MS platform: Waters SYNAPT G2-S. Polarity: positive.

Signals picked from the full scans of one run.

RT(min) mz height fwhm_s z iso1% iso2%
10.60 678.210 1.6e3 9 2 57 -
10.60 127.038 8.4e2 11 - - -
10.60 289.091 7.6e2 7 - - -
10.62 527.158 7.2e2 10 - - -
10.62 260.196 7.0e2 15 - - -
10.62 307.101 6.4e2 6 - - -
10.63 128.623 2.7e3 14 - - -
10.63 114.127 1.1e3 19 - - -
10.65 199.144 9.2e2 19 - - -
10.65 245.186 8.5e2 15 - - -
10.67 410.957 7.6e2 12 - - -
10.67 215.017 6.7e2 13 - - -
10.67 617.239 6.2e2 7 - - -
10.69 423.193 6.6e2 7 - - -
10.69 218.930 6.3e2 30 - - -
10.69 278.065 5.6e2 7 - - -
10.70 834.237 1.4e3 29 - - -
10.70 268.299 8.7e2 35 - - -
10.70 199.180 8.3e2 13 - - -
10.72 350.935 5.6e2 17 - - -
10.74 252.143 2.7e3 123 - - -
10.74 156.065 6.4e2 45 - - -
10.75 284.330 1.3e3 116 - - -
10.75 227.110 5.3e2 9 - - -
10.78 319.160 1.9e3 13 - - -
10.78 144.617 1.3e3 9 - - -
10.78 229.154 8.6e2 16 - - -
10.78 764.635 7.5e2 37 1 54 -
10.78 228.170 6.2e2 14 - - -
10.80 726.829 5.9e2 7 - - -
10.83 243.074 5.5e2 10 - - -
10.83 792.668 5.2e2 16 - - -
10.85 179.128 2.1e3 16 - - -
10.85 145.097 6.3e2 12 - - -
10.89 131.090 5.6e2 16 - - -
10.90 759.219 2.6e3 134 - - -
10.90 619.347 6.8e2 6 2 64 -
10.90 687.201 6.2e2 7 - - -
10.92 158.117 8.5e2 18 - - -
10.94 362.368 1.1e3 127 - - -
